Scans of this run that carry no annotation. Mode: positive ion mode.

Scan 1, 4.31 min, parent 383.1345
365.1251 (100.0)
319.1193 (87.4)
301.1078 (82.1)
383.1298 (77.8)
347.1115 (73.9)
273.1130 (69.1)
231.1011 (60.3)
215.1070 (54.1)
337.1316 (51.1)
257.1175 (48.1)
301.1438 (47.1)
245.1177 (46.6)
259.0970 (44.2)
227.1071 (44.1)
291.1234 (40.4)
275.1288 (38.7)
229.1231 (37.5)
213.0913 (37.2)
187.1124 (36.4)
185.0967 (35.7)
217.0858 (34.6)
329.1053 (34.5)

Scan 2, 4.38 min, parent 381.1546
363.1101 (100.0)
363.1518 (89.2)
317.1050 (77.4)
345.1369 (75.5)
317.1401 (71.1)
335.1141 (70.8)
299.1289 (66.8)
227.1060 (59.8)
271.0977 (59.4)
257.1178 (59.2)
289.1081 (59.2)
299.0924 (56.5)
215.1069 (55.3)
271.1318 (50.5)
199.1124 (48.9)
327.1235 (47.4)
243.1017 (45.7)
255.1013 (45.4)
229.0853 (43.4)
231.1017 (41.6)
245.1174 (41.0)
345.0983 (40.8)

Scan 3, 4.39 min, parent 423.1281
423.1281 (100.0)
405.1230 (37.1)
405.1718 (29.7)
359.1118 (24.7)
341.1345 (23.6)
387.1502 (22.2)
387.1024 (21.1)
341.1056 (20.9)
359.1555 (20.5)
313.1079 (18.8)
299.1286 (18.1)
331.1180 (17.7)
227.1079 (17.1)
377.1255 (16.4)
257.1176 (15.9)
377.1629 (15.7)
213.0917 (15.6)
285.1128 (15.5)
313.1458 (15.4)
225.0916 (15.4)
281.1174 (14.6)
185.0965 (14.6)

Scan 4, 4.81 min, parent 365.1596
347.1142 (100.0)
301.1081 (95.5)
347.1542 (78.2)
273.1134 (76.6)
301.1446 (67.9)
319.1197 (62.9)
255.1021 (58.7)
329.1410 (56.1)
329.1037 (47.5)
157.1013 (47.3)
227.1062 (47.2)
257.1182 (46.4)
171.1170 (45.8)
241.1231 (44.7)
229.1226 (44.3)
319.1580 (44.2)
283.1335 (43.5)
259.0967 (42.2)
255.1393 (42.1)
213.1269 (40.1)
231.1021 (39.7)
213.0916 (39.4)

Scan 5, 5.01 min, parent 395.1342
395.1298 (100.0)
377.1194 (59.8)
331.1188 (56.1)
359.1517 (46.4)
377.1693 (45.6)
313.1441 (44.3)
349.1300 (41.6)
331.1557 (40.8)
359.1132 (40.6)
285.1129 (39.3)
303.1235 (35.2)
313.1079 (33.9)
241.1227 (32.4)
239.1072 (32.1)
243.1025 (30.2)
215.1072 (28.4)
287.1291 (27.8)
341.1396 (27.2)
257.1165 (26.4)
271.0985 (26.2)
199.1122 (25.4)
227.1070 (25.4)

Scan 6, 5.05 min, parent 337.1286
273.1136 (100.0)
319.1210 (97.1)
291.1270 (89.9)
245.1277 (77.0)
231.1015 (68.4)
319.1571 (67.7)
273.1495 (65.3)
301.1084 (63.4)
301.1447 (62.0)
185.0965 (58.5)
157.1017 (50.6)
255.1020 (50.1)
199.1117 (50.0)
203.1070 (49.4)
187.1121 (49.0)
173.0966 (48.0)
227.1069 (47.8)
171.1170 (46.0)
159.1172 (43.0)
229.1221 (42.8)
159.0808 (41.6)
213.0917 (40.5)

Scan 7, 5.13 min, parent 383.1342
319.1180 (100.0)
301.1078 (85.5)
365.1184 (85.2)
273.1127 (81.7)
347.1505 (78.3)
347.1126 (74.4)
337.1292 (73.3)
301.1442 (72.0)
319.1552 (59.6)
203.1073 (55.8)
227.1074 (55.3)
187.1119 (53.0)
215.1073 (52.1)
291.1233 (50.6)
231.1029 (50.5)
173.0964 (50.3)
189.0913 (49.2)
229.1222 (49.2)
259.0962 (45.8)
255.1022 (45.8)
213.0919 (45.7)
245.1172 (44.2)

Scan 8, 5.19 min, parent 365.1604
365.1632 (100.0)
347.1522 (63.1)
301.1442 (58.0)
347.1141 (54.9)
301.1082 (53.3)
319.1186 (48.8)
329.1398 (47.9)
273.1127 (46.9)
283.1334 (44.2)
319.1554 (44.0)
255.1383 (41.6)
241.1225 (37.6)
255.1014 (35.9)
329.1022 (32.1)
259.1329 (32.0)
227.1074 (32.0)
245.1173 (31.3)
257.1173 (30.6)
185.0964 (30.6)
171.1168 (30.2)
213.1268 (29.7)
157.1016 (28.6)

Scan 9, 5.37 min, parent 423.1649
405.1565 (100.0)
341.1393 (91.4)
359.1517 (78.4)
387.1457 (67.0)
313.1433 (61.4)
295.1333 (56.2)
299.1284 (47.5)
405.1157 (47.1)
271.1329 (45.0)
359.1088 (44.5)
345.1339 (44.3)
285.1119 (43.0)
109.0647 (42.2)
241.1214 (40.9)
269.1169 (40.8)
377.1619 (40.3)
215.1072 (39.5)
331.1183 (38.9)
331.1546 (38.6)
211.1120 (36.7)
377.1232 (36.0)
267.1384 (35.2)

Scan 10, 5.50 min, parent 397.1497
397.1454 (100.0)
333.1339 (92.2)
361.1289 (86.3)
379.1370 (84.8)
315.1230 (71.3)
287.1282 (70.8)
351.1450 (54.7)
273.1130 (54.1)
315.1599 (48.2)
305.1391 (48.0)
269.1178 (43.6)
199.1122 (42.9)
241.1227 (39.0)
227.1065 (38.6)
185.0961 (37.9)
245.1173 (37.7)
271.1337 (37.6)
189.0905 (36.4)
187.1118 (36.0)
343.1173 (35.6)
243.1391 (34.4)
217.1226 (33.8)

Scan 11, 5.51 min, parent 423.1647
405.1563 (100.0)
359.1500 (91.6)
387.1425 (82.1)
313.1439 (69.6)
341.1394 (67.8)
299.1284 (56.7)
369.1332 (45.7)
377.1597 (44.5)
271.1331 (43.8)
295.1335 (43.4)
253.1236 (43.0)
285.1494 (41.4)
211.1125 (41.0)
257.1191 (40.2)
267.1378 (39.7)
135.0807 (38.5)
281.1177 (38.1)
323.1281 (37.2)
225.1281 (36.6)
213.1275 (36.1)
241.1226 (35.3)
173.0967 (33.8)

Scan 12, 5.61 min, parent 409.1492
409.1464 (100.0)
391.1362 (52.2)
345.1337 (46.8)
373.1247 (34.3)
327.1223 (32.2)
363.1453 (27.9)
299.1281 (27.7)
257.1176 (25.8)
317.1396 (25.1)
281.1179 (25.1)
255.1387 (23.2)
327.1598 (21.9)
345.1711 (21.7)
391.1801 (20.8)
285.1131 (20.8)
271.1331 (20.7)
243.1011 (20.2)
303.1240 (19.9)
241.1236 (19.8)
215.1070 (19.7)
239.1076 (19.6)
253.1230 (19.4)

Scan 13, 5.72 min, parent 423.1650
423.1702 (100.0)
405.1564 (56.2)
387.1434 (55.5)
359.1497 (46.8)
341.1387 (43.8)
313.1441 (41.8)
299.1287 (33.8)
377.1624 (30.2)
253.1223 (25.2)
295.1336 (24.2)
313.1075 (23.2)
109.0650 (22.9)
229.1227 (22.8)
331.1546 (22.0)
171.1169 (21.9)
239.1068 (21.7)
267.1385 (21.2)
173.0963 (21.2)
241.1227 (21.0)
183.1175 (20.9)
227.1072 (20.7)
369.1331 (20.6)

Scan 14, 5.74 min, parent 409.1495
409.1446 (100.0)
345.1338 (50.9)
391.1349 (46.8)
299.1284 (33.8)
363.1423 (31.6)
373.1262 (31.5)
327.1600 (30.0)
327.1227 (29.2)
317.1392 (27.2)
271.1335 (27.1)
253.1213 (23.5)
345.1714 (22.6)
285.1130 (22.0)
227.1079 (21.7)
285.1496 (20.8)
225.1283 (20.4)
391.1788 (19.3)
373.1695 (18.8)
229.1226 (18.0)
243.1025 (17.9)
173.0959 (17.8)
281.1173 (17.8)

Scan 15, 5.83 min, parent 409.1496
409.1437 (100.0)
391.1344 (59.2)
345.1339 (48.2)
327.1236 (36.0)
373.1232 (35.7)
373.1694 (35.2)
299.1288 (32.6)
363.1455 (32.2)
271.1331 (31.7)
391.1862 (29.8)
327.1598 (29.3)
317.1393 (28.4)
345.1708 (27.0)
253.1231 (25.4)
257.1182 (24.6)
255.1386 (23.9)
225.1273 (23.2)
281.1180 (23.2)
285.1124 (22.6)
213.1275 (22.3)
309.1495 (22.1)
303.1231 (20.8)

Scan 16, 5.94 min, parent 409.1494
391.1338 (100.0)
345.1338 (99.9)
327.1231 (80.2)
363.1447 (73.8)
391.1848 (70.7)
373.1688 (70.6)
327.1599 (69.4)
373.1243 (68.8)
317.1396 (67.0)
299.1283 (61.7)
345.1707 (60.1)
285.1125 (54.9)
215.1072 (52.4)
173.0963 (52.0)
271.1333 (47.7)
281.1169 (47.3)
301.1440 (46.7)
285.1488 (46.5)
303.1230 (45.4)
257.1171 (43.4)
229.1213 (42.8)
135.0802 (42.2)

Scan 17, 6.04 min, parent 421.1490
421.1466 (100.0)
403.1305 (28.1)
357.1707 (26.3)
357.1331 (25.3)
375.1439 (21.2)
403.1859 (21.2)
339.1592 (19.9)
297.1494 (18.3)
311.1279 (18.1)
385.1690 (17.4)
311.1645 (16.5)
227.1075 (15.5)
255.1360 (14.2)
315.1585 (14.1)
283.1327 (13.9)
329.1391 (13.2)
225.1278 (13.1)
135.0806 (12.2)
269.1176 (12.0)
241.1226 (11.8)
133.1015 (11.6)
147.0807 (11.4)

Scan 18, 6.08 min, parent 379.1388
379.1367 (100.0)
361.1668 (42.1)
315.1597 (37.0)
315.1230 (35.2)
343.1543 (31.0)
361.1280 (30.9)
297.1491 (29.1)
287.1284 (28.6)
333.1327 (26.1)
269.1193 (23.0)
269.1525 (22.4)
241.1228 (21.0)
255.1385 (19.8)
297.1125 (19.3)
343.1178 (18.9)
333.1687 (18.9)
301.1439 (18.4)
271.1333 (17.6)
287.1644 (17.1)
273.1460 (16.4)
227.1074 (16.1)
197.1333 (15.9)

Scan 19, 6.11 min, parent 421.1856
421.1902 (100.0)
403.1317 (64.3)
357.1724 (46.4)
339.1594 (41.8)
403.1867 (40.1)
357.1310 (39.4)
375.1396 (39.3)
385.1686 (32.8)
297.1490 (32.0)
311.1648 (30.1)
269.1178 (28.7)
329.1391 (27.4)
311.1276 (26.0)
315.1609 (23.8)
385.1279 (22.8)
367.1550 (22.4)
283.1336 (22.3)
375.1820 (21.5)
157.1016 (21.2)
227.1068 (21.0)
343.1554 (20.8)
265.1234 (20.7)

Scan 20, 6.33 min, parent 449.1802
449.1867 (100.0)
431.1696 (24.6)
385.1644 (21.5)
367.1531 (17.1)
297.1483 (12.2)
413.1581 (12.2)
403.1763 (11.7)
269.1180 (11.4)
105.0701 (11.1)
357.1714 (11.1)
197.0966 (10.7)
199.1120 (10.7)
157.1021 (10.4)
119.0859 (10.4)
321.1484 (10.2)
311.1646 (10.1)
395.1490 (10.1)
325.1419 (10.0)
339.1588 (10.0)
83.0494 (9.9)
229.1224 (9.7)
283.1338 (9.1)

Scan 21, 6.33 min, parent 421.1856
421.1897 (100.0)
403.1806 (42.3)
339.1597 (36.7)
357.1719 (35.7)
385.1648 (31.1)
311.1642 (29.6)
375.1408 (27.6)
403.1371 (27.1)
357.1334 (25.4)
375.1854 (24.5)
241.1229 (23.8)
109.0649 (21.6)
283.1334 (21.4)
227.1076 (21.1)
329.1389 (19.6)
269.1537 (19.5)
297.1489 (18.9)
315.1596 (18.1)
157.1015 (18.1)
269.1176 (17.8)
121.1013 (17.5)
293.1533 (17.3)

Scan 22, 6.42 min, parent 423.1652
423.1624 (100.0)
359.1485 (49.2)
405.1491 (47.7)
387.1393 (37.1)
377.1611 (34.5)
271.1332 (31.5)
341.1766 (30.8)
313.1441 (29.1)
331.1563 (26.4)
359.1868 (26.0)
183.1164 (25.0)
109.0648 (24.7)
255.1384 (24.6)
119.0857 (23.4)
299.1277 (23.4)
159.1171 (23.2)
405.1960 (22.8)
189.0912 (22.5)
295.1329 (22.4)
345.1331 (21.5)
387.1823 (21.5)
199.1121 (21.4)

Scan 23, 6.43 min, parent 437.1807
437.1863 (100.0)
373.1646 (43.8)
419.1757 (41.7)
355.1539 (34.6)
89.0597 (31.0)
401.1568 (27.1)
117.0549 (25.1)
327.1591 (25.0)
309.1485 (22.7)
281.1538 (22.1)
359.1497 (22.0)
337.1434 (21.8)
313.1435 (20.5)
107.0856 (20.4)
391.1759 (20.1)
215.1076 (19.7)
341.1383 (19.6)
239.1074 (19.1)
199.1114 (18.6)
173.0964 (18.4)
157.1014 (17.6)
383.1483 (17.5)

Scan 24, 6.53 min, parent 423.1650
359.1483 (100.0)
405.1497 (98.9)
377.1597 (79.5)
341.1757 (72.8)
359.1814 (70.0)
387.1418 (67.6)
387.1850 (57.9)
331.1547 (56.1)
267.1396 (54.3)
341.1392 (54.1)
299.1287 (54.1)
285.1488 (51.8)
157.1016 (50.8)
243.1020 (48.3)
317.1378 (47.7)
295.1332 (46.4)
109.0652 (46.1)
173.0962 (45.7)
209.1328 (44.8)
107.0858 (44.6)
295.1693 (44.5)
253.1225 (43.7)

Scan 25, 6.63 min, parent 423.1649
423.1606 (100.0)
405.1479 (39.9)
341.1755 (38.1)
313.1436 (32.4)
359.1484 (32.3)
387.1859 (29.6)
387.1387 (28.1)
377.1593 (27.9)
271.1336 (24.7)
341.1383 (23.2)
253.1225 (22.9)
199.1120 (21.5)
299.1283 (21.5)
359.1867 (21.5)
313.1810 (20.0)
267.1383 (19.8)
157.1014 (19.6)
185.0962 (19.1)
225.1277 (19.1)
173.0961 (18.6)
405.1959 (18.1)
281.1527 (17.7)

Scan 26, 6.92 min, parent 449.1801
449.1775 (100.0)
431.1641 (23.1)
385.1570 (16.0)
173.0963 (13.8)
339.1588 (13.8)
413.1980 (13.2)
385.2016 (12.2)
413.1576 (12.1)
109.0649 (11.9)
367.1538 (11.1)
403.1759 (11.0)
171.1172 (10.3)
325.1435 (10.2)
395.1855 (10.1)
431.2168 (10.0)
121.1012 (9.7)
241.1226 (9.7)
299.1644 (9.1)
161.0961 (9.0)
123.0805 (8.8)
269.1169 (8.7)
311.1633 (8.7)

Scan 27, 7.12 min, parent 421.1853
403.1749 (100.0)
385.1634 (98.2)
357.1696 (94.3)
297.1492 (60.6)
339.1594 (57.4)
311.1638 (55.4)
269.1541 (51.2)
329.1765 (44.9)
315.1595 (43.9)
375.1804 (43.7)
343.1550 (38.5)
119.0858 (37.6)
211.1125 (37.2)
367.1551 (37.2)
157.1016 (36.7)
255.1386 (36.6)
171.1172 (36.2)
197.1328 (35.9)
133.1014 (35.5)
209.1331 (35.1)
183.1168 (35.1)
241.1231 (33.7)

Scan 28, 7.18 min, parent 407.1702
407.1672 (100.0)
343.1541 (35.9)
389.1561 (35.4)
361.1649 (20.7)
325.1437 (19.2)
343.1910 (18.6)
283.1336 (18.5)
371.1902 (18.4)
315.1595 (18.3)
297.1487 (16.4)
371.1440 (16.2)
389.2067 (15.3)
171.1169 (15.1)
145.1015 (14.7)
255.1385 (14.3)
325.1805 (14.2)
177.0910 (14.2)
271.1695 (13.7)
241.1226 (13.2)
299.1650 (13.0)
269.1538 (12.6)
159.1175 (12.3)

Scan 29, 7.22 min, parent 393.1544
393.1522 (100.0)
375.1855 (35.6)
329.1749 (32.7)
375.1382 (32.2)
311.1646 (28.3)
357.1695 (23.6)
329.1382 (19.9)
347.1488 (18.3)
315.1603 (17.3)
145.1012 (17.1)
119.0858 (17.0)
283.1712 (16.8)
301.1438 (16.7)
357.1347 (16.1)
347.1874 (16.0)
109.0650 (15.1)
283.1353 (15.1)
171.1168 (14.6)
287.1284 (14.5)
107.0856 (14.3)
269.1176 (13.7)
269.1539 (13.2)

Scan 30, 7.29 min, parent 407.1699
407.1650 (100.0)
389.1556 (41.1)
343.1543 (30.9)
371.1882 (26.7)
325.1435 (25.6)
371.1451 (25.1)
297.1488 (23.2)
361.1631 (22.9)
389.2061 (22.8)
325.1806 (20.3)
283.1333 (20.1)
315.1594 (20.0)
343.1914 (18.0)
329.1393 (17.1)
301.1433 (16.7)
255.1387 (16.4)
215.1074 (14.5)
123.0804 (14.4)
107.0856 (14.3)
119.0858 (14.2)
145.1013 (13.9)
283.1694 (13.6)

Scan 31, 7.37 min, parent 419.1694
419.1662 (100.0)
401.1524 (18.0)
355.1542 (15.5)
355.1869 (12.6)
383.1852 (10.7)
401.1974 (9.8)
327.1580 (9.3)
337.1425 (8.5)
309.1469 (8.4)
373.1629 (8.0)
107.0852 (7.9)
211.1118 (7.9)
253.1212 (7.6)
383.1468 (7.6)
267.1378 (7.3)
121.1011 (7.2)
109.0647 (7.1)
157.1013 (7.1)
337.1792 (6.9)
159.1168 (6.8)
313.1798 (6.7)
95.0854 (6.7)

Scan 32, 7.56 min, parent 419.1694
419.1647 (100.0)
355.1930 (21.0)
401.2041 (20.5)
401.1513 (16.7)
355.1540 (16.2)
373.2021 (15.9)
107.0858 (13.4)
341.1738 (12.3)
373.1630 (12.0)
119.0854 (11.8)
269.1543 (11.0)
383.1870 (10.8)
327.1583 (9.9)
109.0651 (9.8)
281.1533 (9.7)
157.1014 (9.6)
295.1710 (9.5)
337.1804 (9.4)
295.1353 (9.4)
211.1127 (9.3)
93.0702 (8.9)
197.1328 (8.9)

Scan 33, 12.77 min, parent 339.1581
339.1569 (100.0)
142.9388 (88.4)
298.3112 (12.4)
283.8813 (3.3)
109.1011 (3.2)

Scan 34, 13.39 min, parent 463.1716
435.1508 (100.0)
417.1394 (92.8)
440.1566 (60.4)
397.1134 (50.4)
458.1664 (24.1)
395.0985 (17.2)
399.1257 (8.7)
422.1457 (8.7)
377.0872 (6.9)
91.0545 (6.2)
379.0972 (5.1)
440.1009 (4.4)
295.1165 (4.1)
463.1711 (4.0)
355.0657 (3.9)
216.7475 (3.8)
373.0726 (3.7)
178.9792 (3.6)
268.9090 (3.6)
422.1964 (3.5)
130.1006 (3.3)
297.1314 (3.2)

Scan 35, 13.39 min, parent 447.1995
401.1673 (100.0)
419.1780 (96.2)
437.1881 (14.6)
383.1552 (8.0)
365.1444 (7.2)
442.1947 (5.4)
424.1838 (5.3)
277.0057 (3.0)
232.9285 (2.2)
392.1620 (1.1)
133.9527 (1.0)
292.0281 (1.0)

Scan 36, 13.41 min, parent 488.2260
419.1782 (100.0)
401.1674 (89.1)
437.1888 (13.8)
442.1945 (9.4)
383.1559 (7.9)
365.1434 (6.2)
424.1836 (5.8)
277.0041 (1.5)

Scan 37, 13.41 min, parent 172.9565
150.0143 (100.0)
122.0194 (70.3)
149.9406 (61.1)
90.9033 (22.6)
132.0037 (16.4)
99.0034 (13.9)
131.9299 (13.7)
167.9511 (6.9)
97.0078 (3.5)
172.9566 (3.3)
145.0354 (2.7)
100.1121 (2.5)
108.9138 (2.3)
128.1433 (1.9)
104.0084 (1.5)
126.9243 (1.1)
80.9927 (1.0)

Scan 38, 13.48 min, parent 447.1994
401.1672 (100.0)
419.1777 (94.2)
437.1895 (10.8)
365.1471 (10.2)
383.1595 (9.0)
232.9295 (6.4)
424.1814 (6.2)
250.9397 (3.2)
152.0676 (2.8)
210.9250 (2.7)
144.1010 (2.6)

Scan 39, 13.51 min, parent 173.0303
150.0143 (100.0)
122.0193 (66.0)
132.0037 (14.9)
149.9406 (14.5)
99.0033 (12.8)
90.9033 (5.8)
173.0302 (3.8)
131.9299 (3.4)
97.0077 (2.9)
145.0355 (1.7)
167.9512 (1.7)
104.0084 (1.2)
100.1124 (1.1)
80.9931 (1.1)

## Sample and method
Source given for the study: environmental samples
Mass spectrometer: Q Exactive
Study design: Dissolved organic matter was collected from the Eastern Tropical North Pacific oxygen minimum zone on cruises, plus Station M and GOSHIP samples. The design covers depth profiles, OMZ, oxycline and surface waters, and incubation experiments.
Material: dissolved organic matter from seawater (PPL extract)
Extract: solid phase extraction (PPL), methanol
Method: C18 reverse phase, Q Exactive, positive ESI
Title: Lab ETNP 2017 and 2018
